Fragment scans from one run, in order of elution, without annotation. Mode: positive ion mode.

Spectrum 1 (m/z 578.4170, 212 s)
86.0998|12 104.1059|28 184.0718|156 195.0360|18 217.0190|44 218.0272|14 403.2179|8 509.2180|9 518.2598|9 560.4013|74 560.4456|9 569.8812|13 576.5944|13 578.4166|999

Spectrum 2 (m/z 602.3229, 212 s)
116.9703|91 195.0350|999 291.1619|48 408.2906|189 457.2173|80 542.2238|43 542.2526|65 542.2849|130 543.2858|120 543.3201|130 602.3294|160

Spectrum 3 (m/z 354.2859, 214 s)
59.0510|93 87.0465|42 100.1144|40 103.0748|288 131.0811|35 175.1312|268 195.0304|42 203.1806|57 232.9842|31 293.0057|34 301.2049|52 337.2241|55 337.2513|92 354.2828|999

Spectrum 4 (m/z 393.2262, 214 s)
57.0751|207 59.0629|644 100.1111|336 114.1435|169 115.0705|127 115.0841|127 149.0233|999 150.0257|605 151.0311|510 169.0447|206 195.0418|276 217.0227|349 351.2747|222 376.2578|153

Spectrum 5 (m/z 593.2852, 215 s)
89.0597|31 133.0829|29 195.0360|51 217.0177|25 221.1364|21 232.9861|21 250.9971|23 399.2549|512 584.9337|147 591.3676|21 593.2862|999

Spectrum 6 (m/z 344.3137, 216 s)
153.0694|43 215.0268|59 228.0914|45 229.1074|56 251.0503|69 284.2965|82 327.0780|999 327.2675|45 344.3153|684

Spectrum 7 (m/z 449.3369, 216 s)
59.0622|898 116.9690|210 195.0354|487 244.8265|65 255.0035|175 255.1375|53 349.2451|62 364.9124|64 372.9865|97 388.9726|49 389.2661|77 414.3056|187 431.0138|225 449.3331|999

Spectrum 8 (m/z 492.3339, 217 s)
100.1116|178 195.0367|27 251.0472|109 307.1102|66 307.1359|20 363.1751|308 369.0157|22 369.0417|22 419.2386|135 432.2560|46 433.2779|24 475.2944|232 475.3301|38 492.3394|999

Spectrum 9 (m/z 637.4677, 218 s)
116.9687|44 133.0879|78 195.0361|660 443.2297|56 443.3396|91 443.3693|52 517.3259|152 533.2595|57 577.2258|74 577.3021|44 628.9532|131 629.4689|46 635.3535|47 637.4702|999

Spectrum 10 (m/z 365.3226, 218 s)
99.0714|21 116.9707|12 195.0336|18 283.3124|30 365.3221|999

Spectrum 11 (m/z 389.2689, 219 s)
116.9681|304 134.9774|49 149.0233|69 195.0361|999 371.0544|231

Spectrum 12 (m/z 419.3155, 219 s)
59.0634|52 149.0319|61 195.0389|54 259.2475|42 275.1562|32 293.1853|66 298.9554|33 315.0125|92 358.9726|49 359.2844|73 383.3232|76 384.3062|101 401.3469|39 419.3109|999

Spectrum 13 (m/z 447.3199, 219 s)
59.0621|361 116.9679|113 195.0360|999 253.0883|458 371.0571|99 387.2529|55 389.0488|46 389.0749|72 447.3141|384

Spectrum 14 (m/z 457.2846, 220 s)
59.0645|41 195.0326|50 217.0283|42 232.9801|161 293.0248|59 314.9823|154 323.2244|999 337.2479|133 341.2353|216 396.9918|214 397.2657|221 399.2538|98

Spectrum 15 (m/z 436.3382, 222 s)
59.0627|82 149.0229|152 167.0328|45 365.3197|131 375.2599|137 376.2586|999 383.3311|270 391.2802|94 401.3385|264 419.2660|52 419.3066|63 419.3404|70 419.3713|449 436.3416|692

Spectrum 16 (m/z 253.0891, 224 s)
59.0625|390 116.9679|718 134.9776|60 195.0356|999 253.0867|88

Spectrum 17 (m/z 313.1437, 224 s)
57.0715|56 74.0617|127 91.0555|696 102.0571|74 118.0815|80 149.0224|999 205.0852|240 222.1176|55 239.0715|57 239.0923|76 285.2939|160 296.0989|84 296.2997|330 313.1463|163

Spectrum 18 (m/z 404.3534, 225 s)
149.0934|53 207.0347|21 210.1181|21 277.2226|89 283.2652|59 295.2841|33 369.2953|111 369.3217|54 369.3390|28 386.3275|19 386.3442|19 387.3361|183 387.3504|29 404.3514|999

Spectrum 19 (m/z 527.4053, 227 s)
89.0587|45 133.0828|126 177.1120|139 195.0331|40 221.1354|113 327.2086|69 328.2050|69 328.2306|69 510.4149|86 518.8835|511 527.4085|999

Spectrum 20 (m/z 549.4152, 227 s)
59.0643|27 89.0600|116 116.9700|76 133.0872|132 195.0349|258 310.3112|31 355.2604|232 454.3605|150 489.2486|39 489.2996|136 532.3828|162 540.9064|383 549.4172|999

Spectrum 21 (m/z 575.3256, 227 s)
217.0172|999 381.2903|110 575.3270|213

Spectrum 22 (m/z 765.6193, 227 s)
184.0716|44 365.3229|152 381.2980|297 407.3102|999 580.5406|58 747.5156|60

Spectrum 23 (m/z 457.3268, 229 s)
232.9815|55 251.0005|27 293.0049|36 293.0393|37 314.9826|62 323.2267|369 337.2471|32 341.2325|45 341.2472|29 396.9904|93 397.2639|71 397.2877|20 401.2261|36 457.3285|999

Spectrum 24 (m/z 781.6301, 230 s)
381.2989|999 721.5461|47

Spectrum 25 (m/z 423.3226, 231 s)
88.0755|231 149.0202|22 167.0315|23 195.0380|33 196.0366|34 225.1644|18 302.9725|21 322.2241|22 349.2421|320 363.2495|86 367.2455|23 370.3135|23 405.3560|60 423.3212|999

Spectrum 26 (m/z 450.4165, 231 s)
59.0628|128 71.0876|45 89.0614|84 133.0829|42 151.0962|200 195.0269|51 277.2147|45 329.3000|109 341.0534|99 347.3152|999 365.1011|51 405.2964|54 433.3153|42 433.3946|478

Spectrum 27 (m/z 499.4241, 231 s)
59.0630|999 195.0351|90 373.9687|125 373.9899|501 391.9851|256

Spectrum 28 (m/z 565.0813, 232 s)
195.0358|256 310.9975|53 329.0053|115 371.0533|999 565.0798|92

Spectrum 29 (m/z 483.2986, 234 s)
283.1706|52 349.2418|999 363.2552|157 367.2527|112 423.2834|255 483.2969|410

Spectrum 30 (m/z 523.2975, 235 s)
91.0558|184 100.1123|175 117.0676|999 184.0743|634 221.1314|174 310.3089|371 311.3097|227 312.3011|206 328.3172|191 329.3178|318 401.2243|421 407.3064|212 479.0153|307 517.3194|319

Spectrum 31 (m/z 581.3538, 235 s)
59.0626|999 193.0220|127 195.0358|468 197.0399|107 371.0475|98 371.0612|225 387.0956|649 442.9801|128 451.3311|151 501.3778|136 507.2177|137 521.2578|765 564.4570|145 581.3540|722

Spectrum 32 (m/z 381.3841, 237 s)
81.0705|38 98.9760|42 172.9444|73 195.0406|333 238.9981|302 260.9602|245 303.9743|73 321.0015|50 321.2047|454 321.2256|50 336.3226|102 339.2249|116 363.2992|53 381.3802|999

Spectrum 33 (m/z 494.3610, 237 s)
184.0706|17 322.3462|266 340.3549|145 374.2702|12 374.2794|11 375.2586|15 420.3248|33 434.2896|39 476.3474|114 494.3609|999

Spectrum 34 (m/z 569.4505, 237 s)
59.0623|266 184.9895|39 375.2210|45 408.2994|105 431.1924|48 439.3333|234 439.3420|52 463.2748|83 467.2148|50 509.0020|39 509.2774|65 509.3650|169 551.3799|41 569.4453|999

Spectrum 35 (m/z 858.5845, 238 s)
184.0731|100 504.3443|129 822.5664|22 840.5708|107 858.5840|999

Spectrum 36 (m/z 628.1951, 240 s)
207.0319|71 223.0638|253 266.9989|175 281.0515|205 297.0838|109 341.0200|169 355.0700|999 371.1013|994 429.0884|157 445.1214|284 593.1582|82 628.1924|555

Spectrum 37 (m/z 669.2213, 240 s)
59.0611|200 195.0335|28 279.0926|58 415.3455|29 441.9918|62 507.2925|32 565.3185|76 609.0687|15 617.9966|53 669.2222|999

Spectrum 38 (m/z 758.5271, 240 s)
184.0724|347 339.2891|52 581.4620|63 599.4684|267 722.4692|75 740.5145|999

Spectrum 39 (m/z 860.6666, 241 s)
184.0725|220 504.3430|31 505.3475|34 506.3618|22 670.4545|39 801.4813|26 824.5658|77 842.5886|545 843.6356|126 857.8172|56 860.6639|999

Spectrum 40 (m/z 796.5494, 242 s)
184.0726|185 613.4860|33 637.4813|38 655.4850|28 737.4679|34 778.5352|556 796.5421|999

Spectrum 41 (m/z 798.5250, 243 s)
149.0229|224 167.0336|79 261.1497|41 279.1592|97 391.2842|999 780.5242|60

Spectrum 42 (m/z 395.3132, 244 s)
59.0633|107 121.0277|109 149.0231|563 150.0264|184 151.0288|493 152.0295|248 153.0357|214 167.0349|58 168.0321|53 170.0349|70 201.0478|77 201.0628|38 232.9847|82 395.3130|999

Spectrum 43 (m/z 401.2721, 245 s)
88.0846|11 227.1116|18 289.0710|59 301.1549|14 341.0858|45 383.3338|99 401.2737|999

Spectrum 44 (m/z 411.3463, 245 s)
149.0235|726 150.0268|896 151.0269|991 152.0306|531 168.0352|153 169.0387|197 217.0163|576 264.1589|92 281.1644|102 319.3044|208 355.2283|236 393.3305|161 394.2461|112 394.2939|999

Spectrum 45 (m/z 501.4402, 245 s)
59.0627|177 111.0908|999 321.2014|113 375.9625|123 441.3373|128 484.2984|209 501.4339|414

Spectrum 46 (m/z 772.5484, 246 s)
184.0727|294 613.4709|39 754.5359|783 755.5778|61 772.5457|999

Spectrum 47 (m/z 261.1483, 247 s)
83.0877|76 88.0733|79 98.9763|999 99.9778|238 116.9823|113 140.0037|216 141.0071|122 149.0273|179 158.9949|158 159.0053|198 159.0356|158 159.9940|119 160.0005|119 160.0363|132

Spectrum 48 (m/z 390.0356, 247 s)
116.9680|382 117.9720|146 149.0263|293 195.0334|999 196.0406|588 355.3200|109 372.0613|260 373.3184|279 373.3402|74

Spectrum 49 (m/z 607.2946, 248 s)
217.0173|510 301.1382|41 413.2657|999 607.2968|356

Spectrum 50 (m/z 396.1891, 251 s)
71.0867|50 101.0600|101 113.1313|48 149.0228|999 151.0284|51 152.0303|62 249.0779|109 261.1486|125 379.2117|422

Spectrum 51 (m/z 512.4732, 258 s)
198.1853|60 225.2305|115 226.2165|269 243.2428|118 254.2457|94 351.2549|127 369.2682|41 425.4094|999 512.4790|285

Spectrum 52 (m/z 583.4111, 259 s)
116.9671|61 195.0359|667 305.2839|148 371.0552|549 376.3199|309 389.0673|217 453.3514|999 565.0854|85 565.4041|569 583.4106|331

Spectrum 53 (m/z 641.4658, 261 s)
59.0638|67 195.0378|45 376.3233|65 447.3909|876 453.3521|252 565.4039|132 583.4125|95 641.4632|999

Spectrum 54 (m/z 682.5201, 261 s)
195.0381|47 305.2870|71 311.2589|81 313.2770|79 376.3093|76 376.3278|197 453.3504|999 565.4031|498 578.2139|65 583.4173|357 622.3372|97 647.4960|52 665.3402|54 682.5175|454

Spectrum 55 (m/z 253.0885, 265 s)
59.0625|404 116.9680|672 134.9786|53 195.0360|999 253.0887|116

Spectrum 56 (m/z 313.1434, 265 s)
91.0549|999 118.0854|185 119.0893|256 121.0315|75 149.0236|947 183.1210|69 196.0393|72 205.0879|338 222.1222|76 250.1912|108 277.2079|142 284.0952|143 296.2238|88 313.1445|572

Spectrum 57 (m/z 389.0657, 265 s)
116.9681|299 134.9787|40 195.0357|999 371.0539|175 389.0666|71

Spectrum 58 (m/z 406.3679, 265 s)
149.0227|137 149.0402|58 150.0247|69 195.0360|119 207.0343|183 223.0642|105 225.0429|42 259.2095|114 281.0505|215 297.0749|98 329.1702|68 371.2950|73 389.3299|93 406.3678|999

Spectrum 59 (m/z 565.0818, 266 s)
195.0356|283 310.9966|47 329.0108|146 353.0466|53 371.0553|999 565.0798|109

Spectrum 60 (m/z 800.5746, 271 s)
184.0724|188 623.5040|35 641.5110|43 764.5215|62 782.5643|526 800.5722|999

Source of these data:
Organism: Homo sapiens
Strain: Huh-7
Method: positive mode QTOF
Material: cultured liver cells
Title: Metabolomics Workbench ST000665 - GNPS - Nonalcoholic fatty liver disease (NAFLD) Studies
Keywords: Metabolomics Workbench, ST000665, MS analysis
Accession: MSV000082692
